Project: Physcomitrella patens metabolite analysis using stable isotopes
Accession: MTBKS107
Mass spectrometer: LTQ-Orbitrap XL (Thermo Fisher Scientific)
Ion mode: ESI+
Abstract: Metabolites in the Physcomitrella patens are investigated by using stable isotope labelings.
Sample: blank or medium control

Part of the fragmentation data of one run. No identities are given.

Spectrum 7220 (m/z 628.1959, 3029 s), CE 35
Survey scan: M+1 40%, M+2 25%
  m=191.1608 i=5
  m=207.1272 i=18
  m=223.1195 i=38
  m=355.0980 i=30
  m=370.9749 i=100
  m=444.9178 i=40
  m=591.9150 i=7
  m=592.8057 i=35
  m=609.4399 i=8

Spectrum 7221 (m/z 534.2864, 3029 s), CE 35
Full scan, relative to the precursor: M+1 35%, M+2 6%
  m=293.2134 i=6
  m=369.2310 i=14
  m=383.2767 i=8
  m=488.5234 i=17
  m=489.1729 i=100

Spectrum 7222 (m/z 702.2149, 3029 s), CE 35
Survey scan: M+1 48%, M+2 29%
  m=223.1325 i=15
  m=267.1039 i=14
  m=281.1442 i=18
  m=297.0528 i=14
  m=341.1443 i=18
  m=355.1506 i=42
  m=370.9446 i=55
  m=397.2598 i=10
  m=428.5130 i=8
  m=429.1561 i=88
  m=444.9113 i=100
  m=518.9292 i=8
  m=638.1220 i=7
  m=666.0207 i=31
  m=666.7393 i=46
  m=683.4997 i=18
  m=684.3646 i=13
  m=685.2913 i=10

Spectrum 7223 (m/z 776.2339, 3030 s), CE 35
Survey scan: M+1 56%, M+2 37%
  m=248.9864 i=11
  m=251.1362 i=9
  m=267.0922 i=12
  m=281.1807 i=98
  m=297.0671 i=21
  m=341.1106 i=34
  m=355.2102 i=51
  m=371.0701 i=48
  m=429.0085 i=82
  m=444.9777 i=43
  m=502.1951 i=9
  m=502.9185 i=89
  m=518.9158 i=23
  m=538.4980 i=10
  m=739.5853 i=28
  m=740.5599 i=100
  m=759.1230 i=59
  m=759.7996 i=28

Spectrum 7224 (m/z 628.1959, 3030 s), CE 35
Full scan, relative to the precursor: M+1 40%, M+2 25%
  m=207.1340 i=20
  m=222.9710 i=28
  m=224.1719 i=27
  m=355.0187 i=31
  m=356.2984 i=39
  m=371.0638 i=76
  m=372.0758 i=95
  m=415.4191 i=21
  m=429.1721 i=17
  m=445.0166 i=17
  m=446.0599 i=28
  m=547.3680 i=16
  m=565.1155 i=44
  m=583.2941 i=100
  m=593.4186 i=41
  m=594.0309 i=14
  m=610.4467 i=46
  m=611.3409 i=56

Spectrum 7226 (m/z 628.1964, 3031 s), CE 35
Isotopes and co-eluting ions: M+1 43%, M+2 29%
  m=191.1055 i=4
  m=207.1175 i=18
  m=223.1344 i=35
  m=240.8548 i=5
  m=355.2308 i=25
  m=370.9962 i=100
  m=374.3068 i=5
  m=388.6661 i=5
  m=444.9363 i=35
  m=591.8445 i=6
  m=592.7530 i=36
  m=608.4493 i=5
  m=609.3577 i=10
  m=610.2565 i=6

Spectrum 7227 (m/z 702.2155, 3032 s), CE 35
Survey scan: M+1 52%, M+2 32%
  m=207.1655 i=9
  m=223.0989 i=16
  m=251.1964 i=6
  m=267.1096 i=16
  m=281.1367 i=21
  m=297.0140 i=16
  m=340.9888 i=25
  m=355.1099 i=30
  m=371.0933 i=51
  m=428.9491 i=100
  m=444.9293 i=98
  m=503.0021 i=6
  m=656.1326 i=6
  m=666.0136 i=40
  m=666.7452 i=50
  m=683.4616 i=21
  m=684.3571 i=13
  m=685.3140 i=18

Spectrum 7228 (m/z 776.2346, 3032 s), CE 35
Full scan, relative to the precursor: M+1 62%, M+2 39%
  m=251.0700 i=10
  m=267.1649 i=24
  m=281.1161 i=88
  m=297.0411 i=25
  m=325.0588 i=12
  m=341.2069 i=28
  m=354.9917 i=34
  m=371.2235 i=36
  m=388.6965 i=10
  m=429.0399 i=80
  m=444.8697 i=56
  m=502.8842 i=93
  m=518.9268 i=23
  m=521.4274 i=27
  m=740.4355 i=100
  m=757.4640 i=26
  m=758.4271 i=11
  m=759.4037 i=46

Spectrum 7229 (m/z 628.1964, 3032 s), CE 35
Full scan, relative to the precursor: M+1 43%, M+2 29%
  m=207.0174 i=28
  m=208.1154 i=10
  m=223.0150 i=26
  m=224.0701 i=18
  m=355.2339 i=32
  m=356.0904 i=44
  m=371.0740 i=58
  m=372.0471 i=94
  m=415.2535 i=20
  m=429.2443 i=17
  m=445.9287 i=43
  m=547.3522 i=14
  m=565.1735 i=35
  m=583.3366 i=97
  m=592.6849 i=15
  m=593.4832 i=100
  m=610.4116 i=39
  m=611.2802 i=77

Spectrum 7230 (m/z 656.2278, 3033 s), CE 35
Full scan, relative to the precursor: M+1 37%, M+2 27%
  m=207.1331 i=12
  m=223.2026 i=19
  m=267.0718 i=10
  m=280.9590 i=6
  m=296.9122 i=5
  m=355.0591 i=54
  m=370.9023 i=100
  m=429.1241 i=12
  m=445.0402 i=38
  m=592.2727 i=11
  m=592.9005 i=9
  m=637.3889 i=12
  m=638.4552 i=11

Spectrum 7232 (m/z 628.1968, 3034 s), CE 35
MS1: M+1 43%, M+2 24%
  m=191.0490 i=6
  m=207.1306 i=18
  m=223.1687 i=32
  m=297.0417 i=4
  m=355.1248 i=26
  m=371.0020 i=100
  m=374.2513 i=5
  m=444.9378 i=37
  m=591.7754 i=5
  m=592.7010 i=35
  m=609.4394 i=7
  m=610.3664 i=8

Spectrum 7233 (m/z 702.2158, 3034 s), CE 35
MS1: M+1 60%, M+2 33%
  m=207.1633 i=7
  m=223.1027 i=15
  m=267.1256 i=12
  m=281.0842 i=26
  m=296.9875 i=11
  m=341.0229 i=26
  m=355.1186 i=28
  m=371.1237 i=45
  m=429.0258 i=100
  m=444.3162 i=10
  m=445.0912 i=83
  m=518.9412 i=8
  m=638.4550 i=6
  m=665.5944 i=11
  m=666.5946 i=69
  m=683.4192 i=15
  m=684.2808 i=17
  m=685.2087 i=18

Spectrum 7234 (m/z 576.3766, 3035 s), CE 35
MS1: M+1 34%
  m=185.1148 i=5
  m=331.1976 i=23
  m=413.2310 i=100
  m=430.7754 i=9
  m=540.7874 i=15
  m=558.2870 i=15
  m=558.8926 i=47

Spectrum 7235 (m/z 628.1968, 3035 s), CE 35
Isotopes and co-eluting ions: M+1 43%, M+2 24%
  m=223.1574 i=36
  m=224.0610 i=20
  m=355.1856 i=49
  m=356.2205 i=59
  m=371.1682 i=67
  m=372.0695 i=100
  m=428.8501 i=16
  m=444.7186 i=16
  m=445.9653 i=60
  m=501.4471 i=18
  m=523.1730 i=15
  m=547.3215 i=43
  m=565.3764 i=44
  m=582.4834 i=15
  m=583.3773 i=66
  m=593.5807 i=93
  m=610.5583 i=90
  m=611.4958 i=91

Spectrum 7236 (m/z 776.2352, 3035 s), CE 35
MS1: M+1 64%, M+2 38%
  m=267.1207 i=18
  m=281.1432 i=88
  m=297.0426 i=16
  m=341.1368 i=26
  m=355.0773 i=28
  m=370.9472 i=50
  m=429.0341 i=72
  m=444.9590 i=36
  m=502.9212 i=100
  m=518.7529 i=21
  m=520.5791 i=10
  m=521.3909 i=21
  m=730.4501 i=8
  m=739.8822 i=24
  m=740.5911 i=95
  m=757.5601 i=28
  m=758.7179 i=28
  m=759.5391 i=52

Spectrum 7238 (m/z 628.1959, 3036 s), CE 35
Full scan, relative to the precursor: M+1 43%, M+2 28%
  m=191.1334 i=5
  m=207.0815 i=17
  m=223.1082 i=35
  m=355.0952 i=30
  m=370.9401 i=100
  m=388.6721 i=4
  m=444.9504 i=43
  m=563.1479 i=4
  m=591.9687 i=9
  m=592.7714 i=35
  m=609.3323 i=7
  m=610.2007 i=7

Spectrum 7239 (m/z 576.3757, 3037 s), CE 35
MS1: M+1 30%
  m=185.1401 i=5
  m=313.2601 i=5
  m=331.2332 i=24
  m=413.2852 i=100
  m=430.3980 i=6
  m=431.1019 i=7
  m=540.9620 i=16
  m=557.6047 i=5
  m=558.2059 i=9
  m=558.8620 i=60

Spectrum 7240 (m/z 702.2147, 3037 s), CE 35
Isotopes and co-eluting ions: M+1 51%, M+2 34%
  m=207.1698 i=8
  m=223.0344 i=11
  m=267.1012 i=17
  m=281.1670 i=21
  m=297.0563 i=17
  m=341.1256 i=31
  m=355.1371 i=40
  m=371.0842 i=54
  m=429.0476 i=100
  m=444.8945 i=97
  m=519.0136 i=11
  m=638.8461 i=7
  m=656.1574 i=13
  m=666.4338 i=82
  m=683.2545 i=15
  m=683.8619 i=10
  m=684.6676 i=13
  m=685.4152 i=19

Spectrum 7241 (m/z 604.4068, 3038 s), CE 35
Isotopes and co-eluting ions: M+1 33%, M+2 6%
  m=331.1591 i=15
  m=413.3297 i=100
  m=427.3931 i=7
  m=441.4633 i=11
  m=522.9575 i=8
  m=530.4002 i=7
  m=540.8617 i=18
  m=558.1822 i=9
  m=559.4009 i=13
  m=568.3830 i=4
  m=569.3677 i=9
  m=585.4734 i=11
  m=586.3819 i=16
  m=587.1860 i=30
  m=588.3780 i=4

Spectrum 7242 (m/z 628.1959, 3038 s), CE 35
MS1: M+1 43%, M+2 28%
  m=207.2009 i=20
  m=208.0272 i=15
  m=223.1133 i=24
  m=224.1334 i=20
  m=355.1699 i=33
  m=356.1947 i=45
  m=371.0197 i=64
  m=372.0982 i=100
  m=375.8702 i=12
  m=429.1385 i=13
  m=445.9908 i=26
  m=547.3111 i=21
  m=565.3557 i=39
  m=582.4490 i=15
  m=583.4834 i=20
  m=593.4675 i=90
  m=610.3473 i=53
  m=611.2166 i=58

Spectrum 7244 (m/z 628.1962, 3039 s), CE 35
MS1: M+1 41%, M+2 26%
  m=191.0086 i=6
  m=207.1018 i=19
  m=223.0698 i=35
  m=297.0938 i=5
  m=355.1120 i=27
  m=370.9636 i=100
  m=374.2520 i=6
  m=388.7021 i=4
  m=444.9314 i=40
  m=591.8837 i=7
  m=592.7076 i=34
  m=609.3416 i=13
  m=610.3828 i=7

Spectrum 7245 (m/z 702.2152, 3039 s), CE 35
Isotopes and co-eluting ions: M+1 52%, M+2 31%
  m=223.0782 i=10
  m=266.9819 i=16
  m=281.1708 i=22
  m=297.0679 i=18
  m=341.1075 i=18
  m=355.1271 i=36
  m=371.0895 i=45
  m=428.9925 i=100
  m=444.8975 i=87
  m=519.0240 i=7
  m=638.5161 i=7
  m=650.6319 i=10
  m=656.1850 i=7
  m=666.2542 i=46
  m=666.9080 i=29
  m=683.3358 i=15
  m=684.1580 i=15
  m=685.2671 i=22

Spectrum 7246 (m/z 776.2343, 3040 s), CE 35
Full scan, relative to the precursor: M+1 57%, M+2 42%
  m=267.0389 i=9
  m=281.0487 i=90
  m=296.9744 i=10
  m=341.1506 i=20
  m=355.1942 i=28
  m=370.9634 i=41
  m=388.8944 i=9
  m=429.0478 i=59
  m=444.9531 i=34
  m=502.8411 i=100
  m=519.0057 i=14
  m=521.2997 i=11
  m=538.4412 i=10
  m=712.0838 i=7
  m=739.8073 i=36
  m=740.5729 i=79
  m=757.5170 i=13
  m=759.5516 i=60

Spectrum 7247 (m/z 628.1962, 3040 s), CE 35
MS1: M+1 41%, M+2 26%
  m=207.1267 i=18
  m=223.1553 i=38
  m=224.0716 i=28
  m=264.9984 i=16
  m=354.9689 i=35
  m=355.9911 i=45
  m=371.1101 i=74
  m=372.0320 i=100
  m=375.0200 i=15
  m=392.3992 i=15
  m=429.2244 i=58
  m=445.9882 i=75
  m=565.1273 i=60
  m=583.3453 i=32
  m=592.6855 i=33
  m=593.7653 i=70
  m=610.3553 i=59
  m=611.1232 i=75

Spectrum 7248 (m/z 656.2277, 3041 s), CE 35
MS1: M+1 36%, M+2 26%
  m=207.1622 i=13
  m=223.1011 i=20
  m=267.0782 i=11
  m=281.1849 i=7
  m=296.8499 i=8
  m=355.1456 i=49
  m=371.0905 i=100
  m=429.0199 i=11
  m=444.9228 i=39
  m=592.6472 i=22
  m=610.0366 i=8
  m=637.2441 i=8
  m=638.3702 i=8
  m=639.3197 i=5
  m=640.1874 i=5

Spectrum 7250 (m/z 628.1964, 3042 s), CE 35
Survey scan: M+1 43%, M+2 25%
  m=191.0332 i=5
  m=207.0763 i=18
  m=223.1768 i=38
  m=297.0446 i=5
  m=355.1171 i=28
  m=370.9763 i=100
  m=374.2635 i=5
  m=444.9087 i=41
  m=592.1249 i=8
  m=592.7527 i=31
  m=608.5247 i=5
  m=609.3714 i=6
  m=610.2540 i=6

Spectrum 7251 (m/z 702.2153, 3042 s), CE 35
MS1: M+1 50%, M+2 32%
  m=207.0661 i=10
  m=223.1005 i=16
  m=267.1194 i=18
  m=281.1835 i=14
  m=296.9411 i=12
  m=341.0817 i=20
  m=355.0208 i=31
  m=371.0127 i=54
  m=429.0866 i=100
  m=444.9487 i=88
  m=503.3125 i=6
  m=620.1255 i=5
  m=638.4562 i=6
  m=656.2338 i=4
  m=666.4742 i=69
  m=683.5852 i=20
  m=684.2379 i=6
  m=685.1612 i=28

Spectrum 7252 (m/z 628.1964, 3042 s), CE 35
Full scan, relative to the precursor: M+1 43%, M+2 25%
  m=207.1660 i=18
  m=223.0793 i=21
  m=224.1618 i=24
  m=355.1658 i=38
  m=356.1292 i=32
  m=371.1422 i=64
  m=371.9957 i=83
  m=429.3304 i=52
  m=444.8122 i=15
  m=445.9829 i=31
  m=547.2167 i=21
  m=565.1454 i=28
  m=583.1515 i=39
  m=593.0886 i=46
  m=593.8021 i=61
  m=610.2820 i=48
  m=611.2210 i=100
  m=611.9792 i=19

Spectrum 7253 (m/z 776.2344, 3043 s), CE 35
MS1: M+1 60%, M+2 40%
  m=265.1527 i=12
  m=267.1390 i=20
  m=281.1249 i=87
  m=297.1082 i=11
  m=298.8677 i=6
  m=341.0582 i=24
  m=355.2148 i=15
  m=371.0707 i=38
  m=428.9985 i=45
  m=445.1583 i=21
  m=502.9641 i=100
  m=506.4599 i=7
  m=518.5572 i=11
  m=521.3257 i=14
  m=739.9560 i=57
  m=740.7458 i=62
  m=758.3868 i=12
  m=759.5534 i=64

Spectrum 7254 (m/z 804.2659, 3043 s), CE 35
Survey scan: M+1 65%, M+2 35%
  m=249.0452 i=7
  m=265.3267 i=7
  m=267.1846 i=18
  m=281.0995 i=100
  m=296.7813 i=5
  m=341.1168 i=27
  m=355.1368 i=36
  m=371.0096 i=34
  m=388.4791 i=6
  m=429.1107 i=42
  m=444.9103 i=46
  m=502.8809 i=87
  m=519.0028 i=23
  m=605.2811 i=7
  m=723.8709 i=6
  m=740.6508 i=29
  m=758.8912 i=10
  m=785.9380 i=17
